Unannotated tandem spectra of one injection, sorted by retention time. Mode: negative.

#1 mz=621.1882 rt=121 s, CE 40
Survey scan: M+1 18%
m/z 117.020 → 35; 151.998 → 24; 294.369 → 26; 300.966 → 44; 301.008 → 100; 408.466 → 27; 525.762 → 22; 583.935 → 26.

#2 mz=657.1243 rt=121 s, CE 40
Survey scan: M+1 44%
m/z 205.038 → 31; 245.075 → 34; 300.966 → 51; 301.008 → 100.

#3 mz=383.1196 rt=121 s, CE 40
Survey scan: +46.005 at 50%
m/z 59.013 → 44; 71.013 → 35; 133.075 → 29; 234.176 → 29; 300.985 → 100.

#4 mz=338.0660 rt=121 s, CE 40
m/z 128.035 → 21; 215.925 → 100; 215.951 → 29; 272.091 → 17; 300.991 → 41.

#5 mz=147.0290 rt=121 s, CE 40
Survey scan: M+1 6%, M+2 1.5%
m/z 58.765 → 100; 62.359 → 98; 68.661 → 84; 95.833 → 87.

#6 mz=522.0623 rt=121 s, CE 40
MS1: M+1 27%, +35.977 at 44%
m/z 227.027 → 17; 300.999 → 100; 330.039 → 15; 508.154 → 13; 522.070 → 36.

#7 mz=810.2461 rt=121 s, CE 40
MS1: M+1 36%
m/z 300.979 → 100; 301.011 → 64; 389.856 → 65; 593.505 → 61.

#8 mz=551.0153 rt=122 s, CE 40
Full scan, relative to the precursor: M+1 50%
m/z 143.956 → 27; 150.808 → 29; 192.912 → 31; 283.344 → 24; 300.982 → 100; 358.993 → 74; 394.756 → 31; 395.473 → 32; 505.168 → 39.

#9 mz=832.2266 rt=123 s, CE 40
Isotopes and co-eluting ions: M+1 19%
m/z 59.973 → 20; 133.044 → 19; 137.982 → 21; 165.085 → 18; 211.057 → 18; 217.771 → 31; 217.797 → 100; 300.978 → 39; 436.399 → 20.

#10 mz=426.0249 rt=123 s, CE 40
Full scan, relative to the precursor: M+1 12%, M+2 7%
m/z 78.958 → 44; 96.959 → 94; 128.036 → 33; 143.046 → 46; 158.927 → 25; 219.242 → 27; 300.979 → 30; 306.077 → 100; 328.059 → 57; 426.023 → 65.

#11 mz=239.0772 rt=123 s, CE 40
m/z 72.993 → 31; 74.990 → 60; 78.958 → 65; 130.993 → 100; 136.992 → 67; 158.925 → 32; 166.911 → 70; 231.020 → 30.

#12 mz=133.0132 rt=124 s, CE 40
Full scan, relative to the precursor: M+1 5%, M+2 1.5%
m/z 51.825 → 88; 57.951 → 81; 81.408 → 75; 90.160 → 100; 98.627 → 96; 116.407 → 79; 121.191 → 79.

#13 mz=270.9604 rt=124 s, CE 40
m/z 87.008 → 29; 128.035 → 12; 150.017 → 19; 166.949 → 52; 184.961 → 30; 193.059 → 100; 213.003 → 18; 217.126 → 53; 217.152 → 23; 270.963 → 29.

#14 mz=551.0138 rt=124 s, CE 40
m/z 62.039 → 44; 178.874 → 58; 219.798 → 48; 300.974 → 100; 358.991 → 75; 505.173 → 85.

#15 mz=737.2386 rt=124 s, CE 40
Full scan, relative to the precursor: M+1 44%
m/z 74.953 → 10; 215.924 → 100; 300.998 → 29; 609.604 → 12.

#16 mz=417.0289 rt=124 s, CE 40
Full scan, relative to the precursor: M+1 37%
m/z 58.992 → 20; 72.894 → 22; 111.009 → 67; 128.036 → 23; 191.019 → 100; 216.972 → 99; 216.999 → 63; 224.106 → 20; 300.989 → 48.

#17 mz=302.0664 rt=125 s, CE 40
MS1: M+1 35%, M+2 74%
m/z 71.883 → 29; 99.926 → 36; 193.070 → 36; 206.046 → 34; 215.882 → 28; 216.031 → 100; 216.065 → 32; 216.075 → 28; 242.083 → 50; 270.154 → 32.

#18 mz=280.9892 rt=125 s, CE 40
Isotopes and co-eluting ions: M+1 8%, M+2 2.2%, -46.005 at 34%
m/z 86.969 → 17; 87.008 → 100; 126.988 → 20; 127.001 → 37; 151.000 → 16; 176.977 → 54; 194.991 → 21; 213.001 → 52; 234.983 → 16; 280.990 → 36.

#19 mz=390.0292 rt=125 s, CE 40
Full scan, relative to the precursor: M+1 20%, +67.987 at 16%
m/z 111.940 → 13; 163.922 → 15; 183.993 → 17; 218.054 → 51; 218.079 → 33; 298.040 → 36; 300.978 → 23; 310.042 → 26; 344.024 → 100; 390.034 → 16.

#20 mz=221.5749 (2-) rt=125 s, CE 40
m/z 59.013 → 20; 62.386 → 18; 71.013 → 18; 92.995 → 93; 101.024 → 17; 113.002 → 53; 192.931 → 31; 206.023 → 21; 216.639 → 100; 300.996 → 23.

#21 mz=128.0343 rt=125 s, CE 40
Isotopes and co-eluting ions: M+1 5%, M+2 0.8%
m/z 57.930 → 100; 79.904 → 100.

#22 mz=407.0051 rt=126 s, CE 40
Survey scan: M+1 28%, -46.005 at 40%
m/z 111.009 → 65; 145.009 → 28; 189.000 → 34; 191.022 → 29; 193.025 → 55; 198.985 → 88; 232.991 → 100; 300.974 → 32; 302.997 → 53; 407.006 → 38.

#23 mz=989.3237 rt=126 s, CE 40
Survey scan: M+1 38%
m/z 193.223 → 23; 194.085 → 20; 300.992 → 100; 301.057 → 18; 336.797 → 20; 612.721 → 19.

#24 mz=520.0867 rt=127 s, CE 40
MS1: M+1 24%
m/z 56.049 → 8; 108.025 → 11; 111.009 → 26; 191.022 → 43; 216.145 → 100; 257.977 → 10; 283.942 → 12; 300.976 → 22; 301.011 → 12; 328.063 → 22.

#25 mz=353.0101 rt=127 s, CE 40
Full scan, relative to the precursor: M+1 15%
m/z 73.028 → 27; 87.008 → 100; 111.009 → 80; 117.019 → 45; 139.002 → 39; 191.020 → 41; 249.002 → 69; 301.007 → 52.

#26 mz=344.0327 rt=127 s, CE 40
m/z 56.022 → 14; 73.051 → 11; 111.019 → 54; 151.052 → 15; 165.992 → 15; 212.067 → 100; 300.980 → 32; 301.018 → 13; 310.047 → 14; 344.033 → 62.

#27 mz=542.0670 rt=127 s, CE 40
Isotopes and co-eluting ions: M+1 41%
m/z 102.017 → 17; 111.009 → 39; 128.137 → 17; 191.021 → 40; 214.880 → 20; 300.966 → 62; 301.010 → 100.

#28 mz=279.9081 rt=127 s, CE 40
m/z 92.025 → 14; 96.960 → 15; 103.920 → 23; 122.894 → 59; 164.040 → 19; 204.104 → 13; 217.891 → 100; 244.030 → 17; 262.042 → 15.

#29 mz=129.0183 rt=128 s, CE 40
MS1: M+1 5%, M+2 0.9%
m/z 85.028 → 100; 101.023 → 38; 105.043 → 18; 129.020 → 51.

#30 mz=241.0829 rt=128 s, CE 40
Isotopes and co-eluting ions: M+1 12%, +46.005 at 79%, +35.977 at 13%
m/z 53.919 → 22; 59.936 → 21; 150.916 → 43; 241.085 → 100.

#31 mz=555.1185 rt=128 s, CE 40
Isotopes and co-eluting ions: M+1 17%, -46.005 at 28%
m/z 87.008 → 45; 110.010 → 8; 127.001 → 16; 208.890 → 9; 213.001 → 67; 214.093 → 100; 214.120 → 36; 300.989 → 40.

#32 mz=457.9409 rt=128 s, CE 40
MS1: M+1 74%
m/z 212.986 → 34; 214.067 → 85; 214.108 → 100; 214.148 → 24; 233.040 → 23; 233.067 → 28; 279.966 → 28; 300.984 → 39; 323.959 → 34.

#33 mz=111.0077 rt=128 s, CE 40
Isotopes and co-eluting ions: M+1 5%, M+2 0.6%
m/z 50.690 → 54; 62.401 → 96; 84.589 → 55; 86.778 → 52; 111.009 → 100.

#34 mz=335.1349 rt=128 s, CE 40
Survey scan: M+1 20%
m/z 59.013 → 20; 89.024 → 11; 101.024 → 8; 122.045 → 6; 155.072 → 12; 173.083 → 8; 206.958 → 8; 300.972 → 13; 301.012 → 13; 335.135 → 100.

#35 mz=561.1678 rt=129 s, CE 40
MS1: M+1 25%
m/z 65.936 → 20; 85.029 → 23; 110.909 → 22; 219.238 → 51; 219.259 → 53; 301.005 → 77; 534.413 → 23; 561.167 → 100.

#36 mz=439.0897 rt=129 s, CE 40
m/z 53.992 → 12; 78.958 → 29; 87.007 → 12; 96.959 → 100; 96.969 → 94; 158.060 → 13; 218.042 → 13; 300.964 → 17; 300.999 → 37; 399.455 → 15.

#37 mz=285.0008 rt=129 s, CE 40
m/z 68.931 → 75; 164.176 → 68; 172.957 → 67; 201.000 → 100.

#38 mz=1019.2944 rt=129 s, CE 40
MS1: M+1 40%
m/z 73.906 → 25; 138.075 → 27; 189.908 → 31; 300.977 → 100; 301.025 → 56; 501.122 → 32.

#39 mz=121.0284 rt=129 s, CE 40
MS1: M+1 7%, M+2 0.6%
m/z 77.578 → 6; 88.639 → 7; 95.253 → 7; 121.028 → 100.

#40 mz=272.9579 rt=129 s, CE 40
m/z 87.008 → 100; 133.015 → 42; 168.947 → 41; 186.957 → 37; 213.003 → 33; 220.001 → 80; 220.026 → 74; 270.101 → 35; 270.134 → 44; 272.961 → 48.

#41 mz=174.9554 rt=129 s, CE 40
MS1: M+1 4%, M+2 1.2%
m/z 117.018 → 3; 118.965 → 32; 146.960 → 100; 174.955 → 16.

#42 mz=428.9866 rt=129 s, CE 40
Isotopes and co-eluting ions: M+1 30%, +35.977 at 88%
m/z 170.989 → 30; 188.999 → 29; 193.024 → 18; 232.991 → 49; 246.194 → 18; 252.305 → 20; 300.988 → 100; 410.981 → 30; 428.987 → 28.

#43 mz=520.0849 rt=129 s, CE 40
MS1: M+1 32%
m/z 109.887 → 25; 111.009 → 41; 191.021 → 48; 217.178 → 92; 217.205 → 100; 300.987 → 46; 405.894 → 26.

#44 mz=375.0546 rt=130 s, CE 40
m/z 68.978 → 22; 111.009 → 73; 145.003 → 20; 191.021 → 80; 195.929 → 24; 270.981 → 100; 337.371 → 24.

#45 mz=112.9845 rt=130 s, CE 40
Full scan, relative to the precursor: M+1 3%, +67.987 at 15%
m/z 50.131 → 87; 53.654 → 73; 62.370 → 89; 82.575 → 87; 99.042 → 90; 104.480 → 100.

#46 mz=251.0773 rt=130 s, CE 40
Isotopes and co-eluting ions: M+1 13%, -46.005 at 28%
m/z 59.013 → 22; 71.013 → 20; 85.029 → 17; 87.008 → 22; 89.023 → 65; 101.024 → 16; 111.008 → 62; 183.029 → 24; 191.019 → 57; 251.078 → 100.

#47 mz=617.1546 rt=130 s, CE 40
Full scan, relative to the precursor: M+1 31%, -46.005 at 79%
m/z 55.006 → 14; 62.399 → 24; 87.592 → 13; 206.728 → 14; 215.634 → 100; 215.660 → 61; 253.626 → 16; 300.998 → 42.

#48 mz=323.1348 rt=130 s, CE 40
m/z 59.013 → 49; 78.958 → 97; 87.008 → 100; 96.969 → 76; 101.024 → 43; 111.020 → 51; 211.001 → 35; 234.975 → 59; 301.008 → 47; 316.126 → 40.

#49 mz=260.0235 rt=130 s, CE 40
m/z 112.012 → 40; 119.050 → 37; 128.036 → 100; 130.087 → 31; 180.068 → 38; 192.025 → 72; 200.058 → 40; 216.942 → 57; 216.978 → 38; 260.025 → 68.

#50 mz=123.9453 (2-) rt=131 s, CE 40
m/z 61.066 → 6; 62.451 → 13; 88.641 → 6; 117.557 → 5; 141.296 → 7; 151.243 → 7; 159.173 → 6; 178.355 → 6; 213.538 → 100; 213.563 → 17.

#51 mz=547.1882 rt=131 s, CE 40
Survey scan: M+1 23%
m/z 62.928 → 15; 151.061 → 26; 211.764 → 15; 215.108 → 100; 215.134 → 62; 246.992 → 14; 250.924 → 15; 301.007 → 30; 354.934 → 24; 547.196 → 57.

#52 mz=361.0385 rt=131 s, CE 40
m/z 87.008 → 21; 111.009 → 40; 159.152 → 13; 166.872 → 11; 191.020 → 62; 216.964 → 12; 216.985 → 100; 300.994 → 29.

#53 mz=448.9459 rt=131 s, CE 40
m/z 87.008 → 42; 111.009 → 31; 148.984 → 28; 230.989 → 17; 234.986 → 20; 240.971 → 73; 300.991 → 88; 315.012 → 24; 344.983 → 100; 386.997 → 15.

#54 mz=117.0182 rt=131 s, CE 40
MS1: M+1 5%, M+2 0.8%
m/z 62.381 → 100; 69.116 → 71; 78.166 → 75; 91.075 → 72; 99.008 → 74; 108.782 → 72; 110.181 → 73.

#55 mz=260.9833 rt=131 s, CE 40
m/z 119.050 → 15; 129.013 → 45; 163.041 → 14; 173.003 → 70; 181.050 → 40; 188.999 → 15; 199.008 → 11; 214.840 → 100; 216.994 → 71; 260.985 → 80.

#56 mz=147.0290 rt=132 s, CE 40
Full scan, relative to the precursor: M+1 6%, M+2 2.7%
m/z 51.338 → 85; 62.358 → 85; 73.964 → 89; 76.128 → 100; 86.249 → 95; 96.563 → 89; 140.733 → 87.

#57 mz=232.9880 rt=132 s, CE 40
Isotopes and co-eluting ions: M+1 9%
m/z 96.969 → 4; 145.008 → 95; 161.005 → 9; 188.998 → 67; 214.916 → 6; 214.979 → 4; 232.988 → 100.

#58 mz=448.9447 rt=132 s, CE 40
m/z 87.008 → 44; 111.009 → 27; 148.984 → 28; 191.021 → 18; 214.210 → 18; 214.235 → 94; 218.991 → 21; 240.970 → 63; 301.005 → 24; 344.981 → 100.

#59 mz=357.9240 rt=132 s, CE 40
m/z 118.987 → 11; 128.035 → 16; 183.994 → 18; 191.021 → 11; 200.057 → 15; 215.925 → 25; 215.950 → 100; 290.088 → 18; 300.971 → 15; 301.003 → 20.

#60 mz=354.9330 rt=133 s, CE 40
m/z 96.959 → 38; 172.926 → 17; 217.263 → 100; 250.923 → 88; 300.986 → 27.

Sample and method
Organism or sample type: Triticum aestivum
Instrument: Thermo Q Exactive HF-X Orbitrap
Study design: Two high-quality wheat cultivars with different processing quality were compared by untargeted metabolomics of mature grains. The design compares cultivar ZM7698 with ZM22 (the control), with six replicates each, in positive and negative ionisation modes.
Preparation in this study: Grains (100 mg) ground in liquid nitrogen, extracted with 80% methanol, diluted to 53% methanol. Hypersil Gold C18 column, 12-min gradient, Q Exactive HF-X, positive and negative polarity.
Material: grain
Method: negative polarity, C18
Strain: Zhoumai 22
Extract: 80% methanol
Title: Comparative untargeted metabolomics analysis the wheat grains in cultivars zhengmai 7698 and zhoumai 22
